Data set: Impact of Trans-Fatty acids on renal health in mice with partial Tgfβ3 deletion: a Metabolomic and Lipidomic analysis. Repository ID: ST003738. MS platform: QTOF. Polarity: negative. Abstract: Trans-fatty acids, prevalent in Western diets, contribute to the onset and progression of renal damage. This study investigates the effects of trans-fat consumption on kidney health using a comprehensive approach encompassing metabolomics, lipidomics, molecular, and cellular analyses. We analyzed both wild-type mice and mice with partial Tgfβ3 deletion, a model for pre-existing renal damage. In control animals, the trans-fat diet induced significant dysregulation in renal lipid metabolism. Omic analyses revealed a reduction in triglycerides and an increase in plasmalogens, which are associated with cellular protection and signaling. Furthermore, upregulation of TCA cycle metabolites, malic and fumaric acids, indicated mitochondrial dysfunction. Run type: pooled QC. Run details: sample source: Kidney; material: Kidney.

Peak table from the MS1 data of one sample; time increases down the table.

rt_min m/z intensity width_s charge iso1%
2.48 557.289 2.2e3 9 1 39
2.48 108.989 1.9e3 248 - -
2.48 166.995 1.4e3 57 - -
2.50 469.285 3.1e3 7 1 24
2.50 262.859 1.3e3 71 - -
2.52 407.188 1.4e3 8 - -
2.53 154.975 3.0e3 193 - -
2.53 513.310 1.7e3 7 - -
2.53 158.983 1.3e3 16 - -
2.57 568.326 2.3e3 8 1 38
2.57 403.048 2.2e3 144 - -
2.57 388.253 1.8e3 10 - -
2.58 608.354 1.3e3 9 1 47
2.60 184.950 1.7e3 323 - -
2.60 552.203 1.6e3 8 - -
2.60 256.934 1.1e3 117 - -
2.62 582.341 3.1e3 8 1 30
2.62 624.352 2.9e3 9 1 33
2.62 720.409 1.4e3 21 1 38
2.62 597.202 1.1e3 9 - -
2.62 550.253 9.9e2 7 - -
2.63 520.266 3.0e3 8 1 31
2.63 460.003 2.5e3 468 - -
2.63 734.144 1.1e3 13 1 38
2.63 292.982 1.0e3 28 - -
2.65 638.368 2.3e3 12 1 33
2.67 614.346 3.3e3 9 1 38
2.67 417.211 2.2e3 19 - -
2.67 235.926 1.6e3 39 - -
2.68 152.979 2.1e3 333 - -
2.70 502.294 1.5e3 9 - -
2.70 671.275 1.4e3 13 1 36
2.70 530.309 1.1e3 7 - -
2.72 409.237 1.9e3 17 - -
2.72 640.256 1.8e3 13 1 52
2.72 311.962 1.1e3 50 - -
2.72 230.956 1.1e3 267 - -
2.73 592.303 3.7e3 13 1 32
2.75 685.254 2.9e3 12 1 46
2.75 606.321 1.2e3 11 - -
2.75 447.251 1.2e3 9 - -
2.75 676.308 9.8e2 10 - -
2.77 158.980 1.4e3 8 - -
2.77 708.243 1.0e3 10 - -
2.78 211.021 1.6e3 140 - -
2.78 684.408 1.0e3 12 - -
2.80 591.349 1.4e3 15 - -
2.80 281.967 1.2e3 12 - -
2.82 123.005 1.4e3 82 - -
2.82 100.953 1.2e3 8 - -
2.83 460.284 3.3e3 11 1 31
2.83 221.971 1.1e3 7 - -
2.83 734.423 9.9e2 23 - -
2.85 180.917 1.5e3 102 - -
2.87 447.273 1.3e3 16 - -
2.87 150.914 1.2e3 93 - -
2.87 752.435 1.2e3 15 - -
2.87 367.232 1.1e3 31 - -
2.88 594.341 3.2e3 10 1 32
2.88 666.363 1.7e3 7 - -
2.90 391.226 3.2e3 12 1 21
2.90 469.239 1.2e3 8 - -
2.90 225.004 1.2e3 75 - -
2.92 522.192 3.3e3 8 1 33
2.92 386.984 1.1e3 93 - -
2.92 488.164 1.1e3 18 - -
2.93 528.309 2.0e3 8 1 40
2.93 682.393 1.1e3 19 - -
2.95 623.216 1.4e3 13 - -
2.95 297.244 1.1e3 14 - -
2.95 576.267 1.0e3 11 - -
2.97 546.282 2.9e3 11 1 32
2.97 578.219 2.1e3 10 1 28
2.97 650.368 1.2e3 15 1 50
2.97 576.331 1.1e3 12 - -
2.97 269.213 1.1e3 8 - -
2.98 271.228 2.8e3 15 - -
2.98 664.384 1.7e3 20 1 44
2.98 680.381 1.1e3 21 - -
2.98 634.370 1.1e3 21 - -
3.00 666.394 2.4e3 19 1 32
3.00 696.409 1.5e3 13 - -
3.00 616.360 1.0e3 17 - -
3.02 546.193 2.1e3 9 - -
3.02 363.177 1.3e3 6 - -
3.03 698.424 1.6e3 26 1 46
3.03 221.025 1.3e3 150 - -
3.05 639.396 1.7e3 9 1 47
3.05 507.329 1.3e3 17 - -
3.07 552.331 1.8e3 8 1 32
3.07 353.208 1.7e3 7 - -
3.08 634.334 1.3e3 19 1 42
3.13 568.353 1.9e3 15 - -
3.15 255.942 1.0e3 114 - -
3.17 528.310 2.7e3 9 1 37
3.17 466.295 1.2e3 10 - -
3.17 283.008 1.1e3 127 - -
3.20 435.252 1.4e3 27 - -
3.20 706.427 1.2e3 28 - -
3.22 610.372 2.4e3 12 1 34
